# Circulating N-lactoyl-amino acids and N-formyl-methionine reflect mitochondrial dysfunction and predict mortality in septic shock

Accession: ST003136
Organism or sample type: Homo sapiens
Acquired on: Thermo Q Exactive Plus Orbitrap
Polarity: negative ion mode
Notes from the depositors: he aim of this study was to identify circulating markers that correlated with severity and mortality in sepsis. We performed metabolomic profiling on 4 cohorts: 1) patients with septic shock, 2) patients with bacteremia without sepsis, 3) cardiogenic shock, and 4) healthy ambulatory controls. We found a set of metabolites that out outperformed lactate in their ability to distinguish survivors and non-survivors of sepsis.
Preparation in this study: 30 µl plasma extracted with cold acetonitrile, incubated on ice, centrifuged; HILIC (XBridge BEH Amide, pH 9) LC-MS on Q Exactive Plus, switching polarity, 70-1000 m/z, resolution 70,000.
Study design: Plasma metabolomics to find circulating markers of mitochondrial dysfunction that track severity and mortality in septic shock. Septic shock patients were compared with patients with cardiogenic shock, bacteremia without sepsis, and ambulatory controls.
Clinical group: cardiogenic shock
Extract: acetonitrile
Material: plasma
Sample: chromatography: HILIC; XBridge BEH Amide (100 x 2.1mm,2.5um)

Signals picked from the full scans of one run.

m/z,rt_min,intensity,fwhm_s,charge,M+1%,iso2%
304.071,5.06,4.6e5,12,-,-,-
90.986,5.06,3.7e5,6,-,-,-
205.054,5.06,3.7e5,7,-,-,-
310.091,5.06,2.7e5,7,-,-,-
173.093,5.06,2.4e5,9,-,-,-
305.023,5.06,2.1e5,10,-,-,-
236.060,5.06,1.9e5,6,-,-,-
331.071,5.06,1.3e5,9,-,-,-
324.094,5.06,1.3e5,16,-,-,-
282.135,5.06,1.1e5,5,-,-,-
112.040,5.06,1.1e5,12,-,-,-
456.178,5.08,8.5e5,8,1,29,-
370.181,5.08,7.4e5,8,-,-,-
269.088,5.08,6.5e5,12,-,-,-
366.151,5.08,6.2e5,9,-,-,-
160.025,5.08,4.1e5,15,-,-,-
280.086,5.08,3.8e5,10,-,-,-
553.189,5.08,3.3e5,14,-,-,-
275.108,5.08,3.2e5,12,-,-,-
185.057,5.08,2.7e5,6,-,-,-
179.134,5.08,2.6e5,6,-,-,-
278.118,5.08,2.2e5,12,-,-,-
176.056,5.08,2.1e5,15,-,-,-
264.072,5.08,2.0e5,8,-,-,-
357.104,5.08,1.8e5,7,-,-,-
505.147,5.08,1.7e5,14,-,-,-
191.093,5.08,1.6e5,3,-,-,-
543.281,5.10,8.6e5,6,-,-,-
133.051,5.10,7.3e5,6,-,-,-
153.092,5.10,6.4e5,8,-,-,-
179.063,5.10,6.4e5,15,-,-,-
191.056,5.10,6.2e5,6,-,-,-
217.083,5.10,5.7e5,6,-,-,-
145.062,5.10,5.7e5,8,-,-,-
318.114,5.10,5.2e5,7,-,-,-
272.098,5.10,4.0e5,13,-,-,-
497.750,5.10,3.7e5,6,-,-,-
143.024,5.10,2.8e5,8,-,-,-
259.077,5.10,2.7e5,12,-,-,-
225.055,5.10,2.3e5,14,-,-,-
89.052,5.10,2.2e5,5,-,-,-
213.125,5.10,1.8e5,9,-,-,-
559.209,5.10,1.7e5,13,-,-,-
394.135,5.10,1.6e5,8,-,-,-
225.088,5.10,1.5e5,17,-,-,-
552.192,5.10,1.2e5,14,-,-,-
126.017,5.10,9.9e4,7,-,-,-
327.101,5.10,9.7e4,9,-,-,-
216.099,5.12,9.2e5,5,-,-,-
249.062,5.12,8.9e5,7,-,-,-
175.025,5.12,7.4e5,17,-,-,-
624.339,5.12,6.1e5,7,1,41,-
159.066,5.12,4.9e5,7,-,-,-
223.020,5.12,4.5e5,15,-,-,-
253.057,5.12,4.3e5,12,-,-,-
485.167,5.12,3.9e5,5,-,-,-
86.025,5.12,3.8e5,8,-,-,-
344.655,5.12,3.3e5,9,-,-,-
237.092,5.12,2.8e5,9,-,-,-
158.046,5.12,2.5e5,12,-,-,-
324.131,5.12,2.5e5,6,-,-,-
339.129,5.12,2.5e5,7,-,-,-
84.009,5.12,1.6e5,15,-,-,-
91.059,5.12,1.3e5,10,-,-,-
407.096,5.12,1.3e5,8,-,-,-
293.176,5.12,1.3e5,15,-,-,-
157.051,5.12,1.1e5,9,-,-,-
179.065,5.14,7.0e5,12,-,-,-
222.150,5.14,6.2e5,6,-,-,-
121.030,5.14,5.3e5,62,-,-,-
178.976,5.14,4.9e5,8,-,-,-
76.023,5.14,4.5e5,6,-,-,-
185.085,5.14,3.7e5,10,-,-,-
179.046,5.14,3.0e5,13,-,-,-
354.083,5.14,3.0e5,5,-,-,-
547.169,5.14,2.7e5,12,-,-,-
110.045,5.14,2.7e5,10,-,-,-
184.992,5.14,2.6e5,10,-,-,-
113.020,5.14,2.6e5,12,-,-,-
541.265,5.14,2.3e5,6,-,-,-
321.080,5.14,2.2e5,15,-,-,-
451.220,5.14,1.9e5,6,-,-,-
109.041,5.14,1.8e5,13,-,-,-
284.579,5.14,1.8e5,9,-,-,-
118.992,5.14,1.7e5,8,-,-,-
230.013,5.14,1.7e5,12,-,-,-
118.918,5.14,1.7e5,14,-,-,-
265.093,5.14,1.6e5,10,-,-,-
377.146,5.14,1.6e5,13,-,-,-
70.994,5.14,1.6e5,9,-,-,-
234.081,5.14,1.5e5,6,-,-,-
229.534,5.14,1.3e5,12,-,-,-
214.997,5.14,8.8e4,10,-,-,-
75.000,5.16,9.1e5,13,-,-,-
148.052,5.16,7.6e5,10,-,-,-
115.040,5.16,7.1e5,14,-,-,-
202.120,5.16,6.1e5,6,-,-,-
122.045,5.16,5.0e5,12,-,-,-
231.082,5.16,4.9e5,12,-,-,-
329.109,5.16,4.7e5,10,-,-,-
266.140,5.16,4.6e5,7,-,-,-
99.046,5.16,4.3e5,14,-,-,-
219.064,5.16,3.4e5,8,-,-,-
261.059,5.16,3.3e5,12,-,-,-
335.129,5.16,3.3e5,8,-,-,-
171.066,5.16,2.6e5,10,-,-,-
111.009,5.16,2.1e5,22,-,-,-
267.079,5.16,1.8e5,10,-,-,-
339.141,5.16,1.7e5,7,-,-,-
248.973,5.16,1.4e5,78,-,-,-
121.033,5.16,1.3e5,9,-,-,-
76.028,5.16,1.2e5,6,-,-,-
218.040,5.16,9.0e4,13,-,-,-
159.077,5.18,9.4e5,7,-,-,-
97.030,5.18,9.2e5,12,-,-,-
225.062,5.18,8.0e5,13,-,-,-
244.094,5.18,6.5e5,12,-,-,-
183.070,5.18,5.6e5,12,-,-,-
89.022,5.18,5.0e5,9,-,-,-
76.040,5.18,4.8e5,12,-,-,-
316.117,5.18,4.5e5,6,-,-,-
107.035,5.18,4.1e5,12,-,-,-
127.001,5.18,3.8e5,13,-,-,-
81.035,5.18,3.6e5,10,-,-,-
567.317,5.18,3.3e5,10,-,-,-
156.027,5.18,3.0e5,12,-,-,-
77.016,5.18,2.9e5,13,-,-,-
121.039,5.18,2.7e5,13,-,-,-
227.079,5.18,2.6e5,10,-,-,-
364.137,5.18,2.6e5,10,-,-,-
183.061,5.18,2.0e5,14,-,-,-
271.067,5.18,2.0e5,14,-,-,-
86.052,5.18,1.6e5,9,-,-,-
153.059,5.18,1.6e5,9,-,-,-
370.157,5.18,1.6e5,6,-,-,-
171.028,5.18,1.5e5,14,-,-,-
159.030,5.18,1.4e5,16,-,-,-
152.056,5.18,1.3e5,6,-,-,-
341.109,5.18,1.3e5,13,-,-,-
116.026,5.18,1.3e5,11,-,-,-
312.823,5.18,9.9e4,24,-,-,-
166.062,5.20,8.6e5,12,-,-,-
324.073,5.20,6.8e5,5,-,-,-
104.035,5.20,6.5e5,13,-,-,-
153.017,5.20,6.4e5,12,-,-,-
409.695,5.20,5.4e5,5,-,-,-
156.050,5.20,4.7e5,9,-,-,-
171.041,5.20,4.4e5,6,-,-,-
102.046,5.20,4.1e5,12,-,-,-
494.214,5.20,4.0e5,8,-,-,-
112.017,5.20,3.8e5,6,-,-,-
378.151,5.20,3.6e5,14,-,-,-
88.012,5.20,3.3e5,12,-,-,-
120.057,5.20,3.2e5,10,-,-,-
252.074,5.20,2.6e5,5,-,-,-
94.039,5.20,2.6e5,16,-,-,-
233.078,5.20,2.4e5,6,-,-,-
207.051,5.20,2.1e5,12,-,-,-
104.062,5.20,2.0e5,13,-,-,-
261.135,5.20,2.0e5,5,-,-,-
91.004,5.20,1.8e5,12,-,-,-
92.064,5.20,1.8e5,10,-,-,-
439.161,5.20,1.6e5,5,-,-,-
201.038,5.20,1.5e5,14,-,-,-
169.070,5.20,1.4e5,12,-,-,-
256.050,5.20,1.2e5,9,-,-,-
134.977,5.21,9.2e5,5,-,-,-
117.031,5.21,7.4e5,5,-,-,-
227.087,5.21,7.1e5,12,-,-,-
231.124,5.21,5.5e5,5,-,-,-
297.094,5.21,5.5e5,5,-,-,-
215.068,5.21,4.7e5,6,-,-,-
211.061,5.21,4.7e5,5,-,-,-
193.072,5.21,3.6e5,9,-,-,-
282.120,5.21,3.5e5,6,-,-,-
130.051,5.21,2.8e5,14,-,-,-
133.014,5.21,2.1e5,14,-,-,-
214.931,5.21,1.8e5,12,-,-,-
128.005,5.21,1.6e5,8,-,-,-
186.077,5.21,1.6e5,14,-,-,-
118.045,5.21,1.3e5,12,-,-,-
204.051,5.21,1.0e5,6,-,-,-
253.093,5.21,1.0e5,7,-,-,-
162.041,5.23,4.1e5,5,-,-,-
204.088,5.23,3.5e5,7,-,-,-
217.108,5.23,3.1e5,6,-,-,-
193.035,5.23,1.4e5,22,-,-,-
278.071,5.25,7.9e5,6,-,-,-
411.127,5.25,4.6e5,5,-,-,-
200.068,5.25,4.1e5,5,-,-,-
287.089,5.25,3.7e5,5,-,-,-
275.054,5.25,3.6e5,8,-,-,-
284.145,5.25,3.2e5,5,-,-,-
168.981,5.25,3.1e5,4,-,-,-
230.103,5.25,1.9e5,6,-,-,-
117.929,5.25,1.5e5,9,-,-,-
123.008,5.25,1.2e5,6,-,-,-
159.041,5.25,1.2e5,5,-,-,-
283.264,5.25,9.7e4,14,-,-,-
90.010,5.25,7.5e4,31,-,-,-
245.043,5.27,8.6e5,5,-,-,-
547.042,5.27,6.9e5,6,1,15,-
266.946,5.27,6.4e5,6,-,-,-
96.021,5.27,6.4e5,6,-,-,-
278.125,5.27,6.4e5,5,-,-,-
112.999,5.27,3.7e5,6,-,-,-
172.025,5.27,3.2e5,6,-,-,-
211.028,5.27,2.6e5,11,-,-,-
96.960,5.27,2.1e5,5,-,-,-
140.010,5.27,2.0e5,4,-,-,-
87.020,5.27,1.9e5,9,-,-,-
617.302,5.27,1.8e5,5,-,-,-
158.082,5.27,1.7e5,6,-,-,-
657.298,5.27,1.5e5,5,-,-,-
205.018,5.27,1.3e5,6,-,-,-
136.892,5.27,1.1e5,7,-,-,-
343.995,5.27,1.0e5,5,-,-,-
81.009,5.27,8.8e4,5,-,-,-
159.066,5.29,6.2e5,6,-,-,-
187.098,5.29,4.4e5,6,-,-,-
122.000,5.29,4.3e5,5,-,-,-
334.042,5.29,4.3e5,6,-,-,-
134.895,5.29,3.7e5,7,-,-,-
573.276,5.29,2.5e5,6,-,-,-
525.060,5.29,2.3e5,5,-,-,-
335.253,5.29,1.8e5,5,-,-,-
167.045,5.29,1.7e5,10,-,-,-
152.010,5.29,1.4e5,4,-,-,-
83.764,5.29,1.4e5,6,-,-,-
123.009,5.29,1.3e5,17,-,-,-
164.072,5.29,7.9e4,11,-,-,-
157.087,5.29,6.3e4,8,-,-,-
140.035,5.29,4.5e4,14,-,-,-
209.067,5.31,5.1e5,7,-,-,-
305.082,5.31,1.5e5,5,-,-,-
183.066,5.31,1.3e5,5,-,-,-
453.153,5.31,1.1e5,5,-,-,-
266.071,5.31,1.0e5,6,-,-,-
171.103,5.31,8.8e4,9,-,-,-
267.947,5.31,6.5e4,5,-,-,-
213.078,5.31,5.4e4,8,-,-,-
252.018,5.33,9.2e5,5,-,-,-
189.003,5.33,4.7e5,8,-,-,-
333.069,5.33,4.5e5,5,-,-,-
239.004,5.33,2.9e5,5,-,-,-
351.110,5.33,2.6e5,7,-,-,-
529.250,5.33,2.6e5,5,-,-,-
328.103,5.33,1.9e5,8,-,-,-
194.906,5.33,1.5e5,5,-,-,-
283.030,5.33,1.4e5,5,-,-,-
613.271,5.33,1.1e5,5,-,-,-
419.067,5.33,1.0e5,5,-,-,-
350.114,5.33,8.2e4,5,-,-,-
293.114,5.33,7.4e4,5,-,-,-
211.001,5.33,6.5e4,5,-,-,-
199.170,5.33,5.1e4,10,-,-,-
227.202,5.33,4.4e4,6,-,-,-
329.099,5.35,8.6e5,8,-,-,-
101.061,5.35,8.3e5,22,-,-,-
215.093,5.35,5.5e5,6,-,-,-
322.083,5.35,5.3e5,9,-,-,-
415.184,5.35,5.1e5,6,1,22,-
337.095,5.35,4.9e5,6,-,-,-
160.062,5.35,4.3e5,6,-,-,-
264.055,5.35,2.6e5,5,-,-,-
325.041,5.35,1.2e5,5,-,-,-
359.099,5.35,8.1e4,5,-,-,-
126.905,5.35,7.7e4,11,-,-,-
229.108,5.35,5.0e4,6,-,-,-
315.094,5.37,6.0e5,5,-,-,-
157.062,5.37,3.3e5,5,-,-,-
321.114,5.37,3.1e5,5,-,-,-
379.146,5.37,2.1e5,5,-,-,-
372.130,5.37,2.0e5,5,-,-,-
264.998,5.37,1.6e5,5,-,-,-
145.051,5.37,4.3e4,6,-,-,-
185.082,5.39,4.6e5,5,-,-,-
236.861,5.39,3.6e5,4,-,-,-
141.067,5.39,2.5e5,6,-,-,-
376.907,5.39,5.2e4,5,-,-,-
183.060,5.41,8.9e4,7,-,-,-
254.891,5.41,7.6e4,7,-,-,-
172.958,5.41,6.9e4,8,-,-,-
492.837,5.41,5.0e4,5,-,-,-
181.072,5.43,5.4e5,6,-,-,-
200.033,5.43,4.6e5,6,-,-,-
217.108,5.43,3.2e5,6,-,-,-
156.979,5.43,2.8e5,13,-,-,-
247.023,5.43,1.2e5,6,-,-,-
220.083,5.43,1.0e5,4,-,-,-
546.824,5.43,6.9e4,8,-,-,-
223.082,5.43,6.3e4,11,-,-,-
337.054,5.45,5.4e5,6,-,-,-
187.001,5.45,3.9e5,8,-,-,-
190.011,5.45,2.8e5,6,-,-,-
343.074,5.45,2.7e5,7,-,-,-
289.033,5.45,2.2e5,6,-,-,-
277.033,5.45,2.2e5,9,-,-,-
233.007,5.45,1.9e5,6,-,-,-
156.965,5.45,1.6e5,6,-,-,-
168.991,5.45,1.4e5,7,-,-,-
435.031,5.45,1.2e5,7,-,-,-
217.012,5.45,1.1e5,15,-,-,-
294.961,5.45,8.5e4,13,-,-,-
244.113,5.45,7.3e4,7,-,-,-
336.971,5.47,6.3e5,12,-,-,-
132.947,5.47,4.4e5,14,-,-,-
434.948,5.47,4.2e5,10,-,-,-
238.994,5.47,3.8e5,12,-,-,-
240.952,5.47,2.1e5,12,-,-,-
158.982,5.47,1.8e5,14,-,-,-
532.925,5.47,1.6e5,8,-,-,-
531.884,5.47,1.4e5,9,-,-,-
201.017,5.47,1.3e5,14,-,-,-
159.973,5.47,1.1e5,16,-,-,-
230.043,5.47,1.0e5,8,-,-,-
690.809,5.47,1.0e5,10,-,-,-
840.754,5.47,8.1e4,5,-,-,-
338.969,5.47,7.7e4,12,-,-,-
127.077,5.47,7.6e4,8,-,-,-
510.885,5.47,7.6e4,13,-,-,-
533.882,5.47,6.7e4,7,-,-,-
256.237,5.47,5.3e4,13,-,-,-
293.176,5.47,4.3e4,13,-,-,-
335.930,5.49,8.5e5,10,-,-,-
588.834,5.49,8.1e5,13,-,-,-
490.857,5.49,6.7e5,15,1,9,-
452.902,5.49,6.2e5,13,1,11,36
744.853,5.49,5.7e5,9,1,25,69
784.788,5.49,5.7e5,12,1,24,54
550.878,5.49,5.0e5,13,1,15,39
338.929,5.49,4.7e5,12,-,-,-
604.866,5.49,4.3e5,12,1,13,46
454.919,5.49,4.2e5,10,-,-,-
108.013,5.49,3.8e5,5,-,-,-
590.833,5.49,3.7e5,13,-,-,-
354.925,5.49,3.4e5,13,-,-,-
648.854,5.49,3.3e5,13,-,-,-
436.906,5.49,3.2e5,10,-,-,-
205.989,5.49,2.8e5,5,-,-,-
143.970,5.49,2.8e5,13,-,-,-
187.109,5.49,2.6e5,6,-,-,-
237.953,5.49,2.6e5,10,-,-,-
90.046,5.49,2.6e5,6,-,-,-
173.082,5.49,2.5e5,6,-,-,-
552.896,5.49,2.5e5,9,-,-,-
882.766,5.49,2.4e5,9,-,-,-
842.830,5.49,2.3e5,8,-,-,-
290.088,5.49,2.3e5,6,-,-,-
158.983,5.49,2.0e5,12,-,-,-
650.876,5.49,1.8e5,8,-,-,-
534.883,5.49,1.5e5,8,-,-,-
844.828,5.49,1.4e5,7,-,-,-
884.762,5.49,1.4e5,12,-,-,-
980.741,5.49,1.1e5,9,-,-,-
159.055,5.49,1.0e5,14,-,-,-
644.800,5.49,1.0e5,15,-,-,-
394.896,5.49,9.5e4,13,-,-,-
258.964,5.49,9.4e4,10,-,-,-
788.785,5.49,8.7e4,7,-,-,-
435.905,5.49,8.5e4,10,-,-,-
122.960,5.49,8.1e4,15,-,-,-
102.038,5.49,7.0e4,15,-,-,-
536.882,5.49,6.7e4,10,-,-,-
141.955,5.49,5.4e4,18,-,-,-
492.872,5.49,5.3e4,9,-,-,-
89.027,5.49,4.9e4,12,-,-,-
629.861,5.49,4.9e4,8,-,-,-
228.028,5.51,6.1e5,7,-,-,-
433.907,5.51,2.9e5,12,-,-,-
256.947,5.51,2.8e5,16,-,-,-
160.993,5.51,2.7e5,12,-,-,-
650.852,5.51,1.4e5,13,-,-,-
293.919,5.51,1.2e5,13,-,-,-
742.777,5.51,8.9e4,14,-,-,-
356.923,5.51,8.7e4,12,-,-,-
369.007,5.51,8.6e4,6,-,-,-
489.873,5.51,5.3e4,12,-,-,-
158.967,5.51,4.8e4,9,-,-,-
239.951,5.51,4.6e4,7,-,-,-
440.948,5.53,6.9e5,6,-,-,-
173.054,5.53,6.4e5,7,-,-,-
678.913,5.53,5.9e5,6,-,-,-
577.926,5.53,5.5e5,6,-,-,-
514.995,5.53,4.4e5,6,-,-,-
97.977,5.53,4.3e5,8,-,-,-
356.940,5.53,4.0e5,12,-,-,-
414.008,5.53,3.7e5,5,-,-,-
538.925,5.53,3.7e5,6,-,-,-
93.055,5.53,2.7e5,7,-,-,-
680.914,5.53,2.6e5,5,-,-,-
339.961,5.53,2.4e5,6,-,-,-
718.848,5.53,2.4e5,7,-,-,-
424.917,5.53,2.3e5,7,-,-,-
92.048,5.53,2.2e5,6,-,-,-
337.928,5.53,2.2e5,10,-,-,-
776.890,5.53,2.1e5,6,-,-,-
268.104,5.53,2.0e5,14,-,-,-
609.962,5.53,2.0e5,5,-,-,-
612.973,5.53,1.7e5,5,-,-,-
